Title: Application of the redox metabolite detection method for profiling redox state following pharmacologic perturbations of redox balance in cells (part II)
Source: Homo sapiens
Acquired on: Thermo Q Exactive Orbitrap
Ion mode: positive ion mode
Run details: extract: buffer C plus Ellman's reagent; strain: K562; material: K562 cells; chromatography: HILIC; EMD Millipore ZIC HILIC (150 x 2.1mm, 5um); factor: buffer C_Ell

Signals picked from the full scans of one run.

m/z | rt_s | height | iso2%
75.100 | 675 | 1.8e5 | -
334.124 | 675 | 1.1e5 | -
321.057 | 675 | 9.5e4 | -
172.060 | 675 | 7.9e4 | -
225.196 | 675 | 6.0e4 | -
129.066 | 675 | 5.3e4 | -
169.133 | 675 | 5.1e4 | -
120.044 | 675 | 5.0e4 | -
233.124 | 677 | 2.1e5 | -
790.012 | 677 | 2.0e5 | -
158.154 | 677 | 1.6e5 | -
184.082 | 677 | 1.3e5 | -
244.190 | 677 | 1.2e5 | -
139.050 | 677 | 9.7e4 | -
665.038 | 677 | 9.3e4 | -
373.049 | 677 | 8.6e4 | -
811.993 | 677 | 7.0e4 | -
450.018 | 677 | 6.8e4 | -
166.107 | 677 | 6.0e4 | -
144.138 | 677 | 5.4e4 | -
261.036 | 679 | 9.3e5 | -
243.026 | 679 | 9.1e5 | -
207.005 | 679 | 6.3e5 | -
177.050 | 679 | 6.0e5 | -
278.063 | 679 | 4.9e5 | -
521.066 | 679 | 3.4e5 | -
408.160 | 679 | 3.3e5 | -
306.094 | 679 | 2.9e5 | -
543.048 | 679 | 2.5e5 | -
287.087 | 679 | 2.3e5 | -
768.031 | 679 | 2.3e5 | -
134.045 | 679 | 2.2e5 | -
378.186 | 679 | 1.4e5 | -
159.040 | 679 | 8.6e4 | -
366.069 | 679 | 8.6e4 | -
222.108 | 679 | 8.2e4 | -
475.202 | 679 | 7.3e4 | -
488.164 | 679 | 7.2e4 | -
538.165 | 679 | 6.8e4 | -
364.100 | 679 | 6.8e4 | -
251.185 | 679 | 6.1e4 | -
576.409 | 679 | 5.5e4 | -
483.014 | 679 | 5.3e4 | -
449.076 | 681 | 5.8e5 | -
631.169 | 681 | 4.1e5 | -
343.053 | 681 | 2.4e5 | -
199.032 | 681 | 2.4e5 | -
587.109 | 681 | 1.8e5 | -
402.977 | 681 | 1.7e5 | -
305.000 | 681 | 1.6e5 | -
158.045 | 681 | 1.3e5 | -
431.102 | 681 | 9.4e4 | -
298.052 | 681 | 8.7e4 | -
109.028 | 681 | 7.3e4 | -
298.992 | 681 | 7.3e4 | -
163.075 | 681 | 6.7e4 | -
269.076 | 681 | 6.3e4 | -
88.039 | 681 | 5.9e4 | -
209.153 | 681 | 5.8e4 | -
145.049 | 681 | 4.9e4 | -
221.149 | 681 | 4.8e4 | -
333.057 | 684 | 2.2e5 | -
391.043 | 684 | 1.4e5 | -
362.119 | 684 | 1.3e5 | -
490.993 | 684 | 1.1e5 | -
471.058 | 684 | 8.1e4 | -
260.052 | 684 | 7.8e4 | -
86.096 | 684 | 7.5e4 | -
469.011 | 684 | 6.2e4 | -
128.070 | 684 | 6.1e4 | -
409.183 | 684 | 5.7e4 | -
551.952 | 684 | 5.7e4 | -
265.179 | 684 | 5.5e4 | -
90.055 | 684 | 5.2e4 | -
102.091 | 684 | 4.6e4 | -
187.000 | 686 | 9.0e5 | -
484.276 | 686 | 6.5e5 | -
140.995 | 686 | 3.4e5 | -
370.073 | 686 | 3.2e5 | -
351.068 | 686 | 6.0e4 | -
208.982 | 688 | 4.7e5 | -
746.097 | 688 | 4.3e5 | -
404.025 | 688 | 2.9e5 | -
243.073 | 688 | 1.9e5 | -
230.964 | 688 | 1.9e5 | -
295.093 | 688 | 1.7e5 | -
204.147 | 688 | 9.6e4 | -
204.027 | 688 | 7.1e4 | -
426.007 | 688 | 6.9e4 | -
265.055 | 688 | 6.2e4 | -
212.103 | 688 | 5.6e4 | -
167.106 | 688 | 4.6e4 | -
649.931 | 688 | 4.6e4 | -
442.146 | 690 | 5.8e5 | -
304.161 | 690 | 2.8e5 | -
290.145 | 690 | 2.0e5 | -
464.128 | 690 | 1.2e5 | -
263.087 | 690 | 1.2e5 | -
768.079 | 690 | 9.6e4 | -
336.139 | 690 | 8.7e4 | -
291.082 | 690 | 8.1e4 | -
350.922 | 690 | 6.4e4 | -
374.155 | 690 | 5.6e4 | -
174.128 | 690 | 5.6e4 | -
198.128 | 690 | 5.3e4 | -
277.031 | 690 | 5.1e4 | -
169.122 | 690 | 4.9e4 | -
339.263 | 692 | 9.3e5 | -
284.196 | 692 | 6.0e5 | -
181.008 | 692 | 1.2e5 | -
220.133 | 692 | 7.2e4 | -
328.940 | 692 | 6.5e4 | -
184.064 | 692 | 6.3e4 | -
79.021 | 692 | 5.8e4 | -
384.402 | 692 | 5.0e4 | -
147.113 | 692 | 4.9e4 | -
128.107 | 692 | 4.6e4 | -
645.130 | 695 | 3.5e5 | 18
323.068 | 695 | 1.6e5 | -
206.055 | 695 | 1.2e5 | -
252.992 | 695 | 1.2e5 | -
464.373 | 695 | 8.0e4 | -
380.857 | 695 | 7.7e4 | -
372.951 | 695 | 7.5e4 | -
203.006 | 695 | 7.1e4 | -
667.112 | 695 | 7.0e4 | -
276.155 | 695 | 6.6e4 | -
113.107 | 695 | 5.4e4 | -
300.891 | 695 | 5.2e4 | -
240.924 | 695 | 5.1e4 | -
705.938 | 697 | 1.2e5 | -
360.139 | 697 | 6.2e4 | -
149.117 | 697 | 4.7e4 | -
142.948 | 699 | 5.8e5 | -
192.050 | 699 | 1.8e5 | -
382.865 | 699 | 8.1e4 | -
262.139 | 699 | 7.7e4 | -
618.447 | 699 | 6.3e4 | -
262.906 | 701 | 2.6e5 | -
706.081 | 701 | 1.6e5 | -
340.080 | 701 | 1.4e5 | -
164.930 | 701 | 1.3e5 | -
219.174 | 701 | 1.3e5 | -
125.071 | 701 | 9.8e4 | -
159.117 | 701 | 9.5e4 | -
448.363 | 701 | 9.0e4 | -
275.934 | 701 | 7.0e4 | -
372.065 | 701 | 5.9e4 | -
128.953 | 701 | 5.3e4 | -
217.950 | 701 | 4.9e4 | -
220.117 | 701 | 4.8e4 | -
371.265 | 701 | 4.6e4 | -
467.996 | 703 | 1.6e5 | -
617.822 | 703 | 1.5e5 | -
205.154 | 705 | 7.6e5 | -
618.198 | 705 | 1.8e5 | -
201.984 | 705 | 1.2e5 | -
180.086 | 705 | 1.2e5 | -
332.912 | 705 | 6.8e4 | -
173.103 | 705 | 6.7e4 | -
489.964 | 705 | 4.9e4 | -
290.268 | 705 | 4.9e4 | -
150.027 | 705 | 4.6e4 | -
168.989 | 708 | 3.5e5 | -
238.037 | 708 | 2.2e5 | -
212.953 | 708 | 2.1e5 | -
618.072 | 708 | 1.9e5 | -
190.971 | 708 | 1.8e5 | -
150.979 | 708 | 1.6e5 | -
112.112 | 708 | 5.4e4 | -
152.128 | 708 | 4.6e4 | -
234.077 | 710 | 4.0e5 | -
454.096 | 710 | 3.8e5 | -
657.122 | 710 | 3.1e5 | -
129.138 | 710 | 2.5e5 | -
619.165 | 710 | 1.5e5 | -
669.078 | 710 | 1.3e5 | -
309.165 | 710 | 1.3e5 | -
651.106 | 710 | 1.2e5 | -
749.081 | 710 | 1.0e5 | -
476.078 | 710 | 1.0e5 | -
679.104 | 710 | 7.1e4 | -
250.050 | 710 | 5.9e4 | -
261.120 | 710 | 5.9e4 | -
733.105 | 710 | 5.7e4 | -
277.102 | 712 | 6.9e5 | -
158.165 | 712 | 3.4e5 | -
617.947 | 712 | 2.0e5 | -
259.092 | 712 | 1.8e5 | -
164.128 | 712 | 1.7e5 | -
308.081 | 712 | 1.4e5 | -
399.144 | 712 | 1.4e5 | -
706.225 | 712 | 1.3e5 | -
618.323 | 712 | 1.2e5 | -
484.116 | 712 | 9.6e4 | -
466.013 | 712 | 7.1e4 | -
72.081 | 712 | 5.9e4 | -
612.071 | 712 | 5.9e4 | -
671.073 | 712 | 5.6e4 | -
664.460 | 712 | 5.2e4 | -
